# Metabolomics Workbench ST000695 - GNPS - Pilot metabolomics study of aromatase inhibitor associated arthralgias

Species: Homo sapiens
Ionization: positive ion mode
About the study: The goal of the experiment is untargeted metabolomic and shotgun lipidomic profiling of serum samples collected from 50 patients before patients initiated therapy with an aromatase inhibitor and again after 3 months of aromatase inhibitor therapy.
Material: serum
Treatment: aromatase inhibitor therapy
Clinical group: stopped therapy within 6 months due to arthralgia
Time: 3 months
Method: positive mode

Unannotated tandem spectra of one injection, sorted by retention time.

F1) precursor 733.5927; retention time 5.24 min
184.0728:322 675.5377:999 733.5847:182

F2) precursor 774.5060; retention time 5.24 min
146.9819:7 184.0734:12 569.4400:6 591.4355:138 655.3997:6 715.4271:136 771.9980:5 774.4960:999

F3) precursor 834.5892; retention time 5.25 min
184.0724:20 224.2292:15 236.2366:140 254.2459:25 264.2692:74 462.4620:31 474.4507:15 474.4689:55 492.4750:633 510.4833:116 654.5023:22 654.5273:21 774.5095:121 776.5002:16 776.5367:58 816.5749:738 831.8893:16 834.5805:999

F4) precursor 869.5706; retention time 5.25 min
184.0726:169 675.5363:999 869.5677:176

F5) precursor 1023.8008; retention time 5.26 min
184.0759:93 514.4650:59 638.4324:43 638.4556:246 675.5284:283 675.5502:194 697.5159:999 1005.6536:236 1006.4557:227 1023.8110:119

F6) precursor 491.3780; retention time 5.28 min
59.0622:519 100.1102:41 128.1213:62 195.0356:152 491.3831:999

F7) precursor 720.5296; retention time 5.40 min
100.1115:28 184.0708:82 280.2583:31 337.1942:28 415.1684:47 461.8062:20 500.4836:102 518.4852:49 518.5121:21 621.3409:555 680.4318:40 690.9807:97 691.0054:111 718.0869:33 720.5342:999

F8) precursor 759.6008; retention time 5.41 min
184.0727:334 701.5557:999

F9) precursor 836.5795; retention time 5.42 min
184.0722:136 778.5352:999 836.5891:156

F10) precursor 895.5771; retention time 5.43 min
184.0730:164 701.5560:999 895.5823:178

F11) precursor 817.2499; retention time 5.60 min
59.0627:122 179.1078:118 184.0721:174 195.0361:47 219.1735:301 220.1769:76 233.1899:62 470.2238:41 634.4102:66 758.3842:78 758.4172:97 758.5073:45 758.5655:47 759.5637:99 759.5988:42 800.5153:192 806.5665:70 817.2485:999

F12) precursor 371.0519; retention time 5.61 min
59.0640:110 116.9689:386 195.0360:999 268.2618:86 268.9537:108 295.0005:90 310.9931:35 311.0030:104 329.0093:203 353.0563:86 354.3764:25

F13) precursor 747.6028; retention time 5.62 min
184.0727:609 689.5529:999 747.5979:798

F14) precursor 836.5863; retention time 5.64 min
184.0741:131 778.5333:999 836.5929:128

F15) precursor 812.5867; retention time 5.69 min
184.0726:149 754.5332:999 812.5926:326

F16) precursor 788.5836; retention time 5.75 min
184.0724:163 730.5334:999 788.5871:241

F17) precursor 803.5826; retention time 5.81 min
219.1741:999 220.1773:769 221.1804:178 620.4708:26 730.4671:32 744.4604:26 786.5278:271

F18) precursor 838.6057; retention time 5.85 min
184.0728:124 780.5504:999 838.6004:173

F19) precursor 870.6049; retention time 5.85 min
184.0727:102 503.3027:9 676.5440:14 687.5294:10 756.5609:5 757.5880:7 780.5203:7 780.5577:24 811.4639:9 812.5620:18 812.6149:28 870.5931:999

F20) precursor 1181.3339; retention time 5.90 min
184.0728:54 619.4685:24 703.5710:153 743.4579:30 780.5474:999 781.5540:306 782.5479:21 802.5345:403 803.5410:61 1181.3174:129

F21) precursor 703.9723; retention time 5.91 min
86.0979:49 125.0004:94 184.0729:999 184.9616:40 185.0741:40 685.5615:110 701.3136:53

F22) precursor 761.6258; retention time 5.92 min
184.0724:237 478.3224:26 685.5707:22 703.5703:999

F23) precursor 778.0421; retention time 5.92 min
184.0725:512 185.0747:70 186.0795:21 719.4199:22 756.5026:23 756.5490:648 757.5556:999 758.5593:505

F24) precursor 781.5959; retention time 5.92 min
86.0977:32 124.9998:80 184.0724:999 185.0753:388 496.3357:26 497.3407:29 779.0427:145

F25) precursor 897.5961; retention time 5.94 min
184.0729:195 703.5718:999 780.5449:26 897.5970:193

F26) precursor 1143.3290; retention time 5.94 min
184.0726:226 542.4943:59 619.4570:54 627.5333:91 666.4864:190 703.5697:952 704.5800:489 705.5789:77 725.5502:999 726.5463:267 726.5745:125 780.5540:605 781.5468:482 781.5840:86 782.5670:61 802.5353:560 803.5358:307 1143.3167:859

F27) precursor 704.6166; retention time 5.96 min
86.0978:27 124.9997:58 184.0724:999 185.0755:425 686.5620:97 702.3111:56

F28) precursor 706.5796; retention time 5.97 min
184.0727:288 185.0759:108 186.0773:88 187.0802:14 688.5679:10 704.3191:8 706.5778:999

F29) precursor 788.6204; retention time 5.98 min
184.0725:281 647.4988:92 730.5291:15 770.6132:12 780.5488:605 788.6217:999

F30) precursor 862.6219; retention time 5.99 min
184.0718:24 264.2674:238 282.2766:37 490.4979:21 502.4954:111 520.5046:854 538.5167:146 682.5516:40 802.5350:75 804.5489:174 844.6047:999 862.6184:958

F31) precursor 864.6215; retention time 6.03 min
184.0729:104 806.5645:999 864.6158:153

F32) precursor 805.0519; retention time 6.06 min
184.0745:999 524.3094:82 599.4935:98 620.4682:97 621.4808:852 622.4871:259 646.4899:84 744.4579:87 745.4706:728 746.4771:359 746.5541:194 780.5533:452 781.5489:327 783.5595:106 785.5670:123 802.5363:480 803.5312:334 805.0481:350

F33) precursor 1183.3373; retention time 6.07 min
184.0739:152 744.5342:136 744.5611:121 780.5552:999 781.5407:76 781.5641:56 782.5551:190 782.5815:72 783.5700:138 804.5121:55 804.5455:87 804.5745:63 805.5529:69 806.5582:369 806.5923:112 807.5552:191 808.5717:71 828.5439:76

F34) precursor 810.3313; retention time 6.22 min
184.0726:999 185.0752:356 186.0772:282 187.0804:52 794.5668:144 795.5650:253 796.5731:126 806.5627:151 807.5662:255 808.5680:164

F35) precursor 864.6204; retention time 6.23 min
184.0731:104 806.5645:999 864.6184:120

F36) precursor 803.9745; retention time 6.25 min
184.0731:600 185.0764:56 782.5649:844 783.5688:999 784.5713:268

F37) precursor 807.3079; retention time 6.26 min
86.0980:30 125.0003:65 184.0726:999 185.0758:326 804.9745:117

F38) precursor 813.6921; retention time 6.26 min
184.0725:999 185.0739:143 478.3282:334 526.3265:241 550.3284:319 624.5018:127 685.4362:256 782.5607:405 783.5798:368 802.5854:212 802.6160:95 803.5993:157 806.5576:376 806.5880:144 807.5744:752 808.5632:187 810.9247:125 813.6987:246

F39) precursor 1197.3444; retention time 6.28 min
184.0723:94 782.5652:571 783.5670:196 784.5771:53 794.5699:67 795.5618:46 804.5449:46 805.5518:55 806.5630:999 807.5668:153 828.5455:29 829.5515:24 1197.3374:74

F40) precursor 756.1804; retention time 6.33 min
184.0723:999 185.0774:104 732.5408:21 733.5552:63 754.1848:21

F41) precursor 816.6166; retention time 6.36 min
184.0726:148 758.5643:999 816.6126:177

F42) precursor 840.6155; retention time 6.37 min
184.0726:124 782.5657:999 840.6129:142

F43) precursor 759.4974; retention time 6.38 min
86.0982:43 125.0003:95 184.0729:999 184.8496:25 184.9619:72 185.0757:364 496.3371:31 497.3428:43 576.5066:25 757.1343:191

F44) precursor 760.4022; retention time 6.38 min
86.0980:24 125.0001:47 184.0731:999 185.0762:495 186.0778:223 758.1319:90

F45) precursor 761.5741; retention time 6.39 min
125.0004:5 184.0734:255 185.0767:107 186.0779:77 187.0808:10 759.1332:12 761.5739:999

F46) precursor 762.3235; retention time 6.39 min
184.0734:999 185.0761:429 186.0773:463 187.0808:106 748.5860:52 758.5688:69 759.5677:55

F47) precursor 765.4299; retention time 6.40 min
184.0732:68 579.5333:168 580.5375:163 623.4995:89 624.5046:999

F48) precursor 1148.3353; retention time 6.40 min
184.0722:66 721.4741:52 758.5635:760 759.5711:120 780.5441:999 781.5467:83 782.5626:26 1148.3329:246

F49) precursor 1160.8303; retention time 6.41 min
184.0735:139 720.5475:28 758.5656:999 759.5716:216 760.5634:49 770.5626:31 771.5657:40 780.5481:476 781.5541:232 782.5682:526 783.5704:75 784.5745:26 804.5482:214 805.5542:112 806.5660:252 808.5989:26 1160.8326:326

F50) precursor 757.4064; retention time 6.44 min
184.0729:999 185.0782:125 186.0766:28 502.3233:31 732.5446:37 755.1765:27

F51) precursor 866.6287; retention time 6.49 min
184.0727:102 808.5810:999 866.6306:179

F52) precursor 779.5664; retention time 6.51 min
184.0729:479 185.0759:27 580.5353:58 638.5172:157 758.5643:999 759.5704:342 779.5659:766

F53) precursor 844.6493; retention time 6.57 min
184.0722:113 185.0770:25 785.5883:136 786.5872:999

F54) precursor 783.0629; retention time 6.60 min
124.9991:28 184.0728:999 185.0748:39 758.5621:33

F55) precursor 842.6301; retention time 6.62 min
184.0727:110 784.5807:999 842.6328:167

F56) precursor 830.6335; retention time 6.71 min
184.0731:130 647.4960:131 771.4879:129 772.5833:999

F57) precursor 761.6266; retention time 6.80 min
86.0978:39 125.0000:85 184.0728:999 184.9612:53 185.0755:405 496.3354:27 497.3398:37 578.5181:23 759.1415:179

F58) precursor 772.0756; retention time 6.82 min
184.0722:999 185.0756:48 504.3405:27 577.5109:23 599.4956:58 600.4974:39 723.4888:84 724.4907:60 760.5773:574 761.5832:470 762.5809:64 763.5876:28 764.5890:26 766.5668:42 772.0694:122

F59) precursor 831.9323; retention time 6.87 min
184.0733:544 185.0770:40 186.0782:22 649.5079:39 773.5898:120 786.5983:23 808.5840:34 809.5828:62 810.5988:918 811.6006:999 812.6050:188

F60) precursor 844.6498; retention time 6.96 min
184.0730:117 786.5976:999 844.6445:207

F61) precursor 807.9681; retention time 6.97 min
184.0728:489 185.0753:49 786.5961:924 787.5996:999 788.6013:210

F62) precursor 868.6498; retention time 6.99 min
184.0730:110 810.5965:999 868.6504:161

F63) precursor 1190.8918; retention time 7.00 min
184.0726:65 760.5797:23 774.5959:31 786.5955:999 787.6047:170 788.6031:26 808.5738:292 809.5821:143 810.5947:420 811.5960:27 1190.8782:137

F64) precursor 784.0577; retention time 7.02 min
125.0001:25 184.0734:999 185.0761:45 760.5858:30 761.5767:25 762.5978:47 763.5937:29

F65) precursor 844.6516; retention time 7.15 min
184.0730:110 786.5956:999 844.6458:166

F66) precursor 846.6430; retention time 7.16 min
184.0729:197 185.0759:22 787.5996:115 788.6033:943 846.6356:999

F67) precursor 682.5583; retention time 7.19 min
293.2239:59 311.2372:86 337.2733:999 385.2720:143 647.5000:269 665.5084:282

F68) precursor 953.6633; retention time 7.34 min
184.0726:135 759.6348:999 953.6669:196

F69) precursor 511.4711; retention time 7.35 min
57.0726:999 101.0627:266 129.0493:601

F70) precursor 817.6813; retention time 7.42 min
184.0726:329 602.5841:29 634.6130:36 758.5651:30 758.6107:23 759.5680:154 759.6329:999 800.6519:27 815.0516:24

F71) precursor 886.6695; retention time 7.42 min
165.0900:28 261.2215:30 263.2373:32 347.2598:37 357.2404:39 359.2584:32 367.2260:22 375.2533:29 385.2372:40 403.2470:79 421.2582:65 431.3882:161 439.2664:369 441.2847:21 504.3474:32 767.4997:19 826.5704:36 886.6696:999

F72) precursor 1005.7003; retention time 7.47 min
184.0729:108 811.6637:999 1005.6924:201

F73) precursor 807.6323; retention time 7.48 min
184.0723:43 185.0748:7 624.5645:116 748.5546:211 788.6060:7 805.0334:6 807.6262:999

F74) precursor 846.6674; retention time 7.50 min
184.0726:108 788.6098:999 846.6591:176
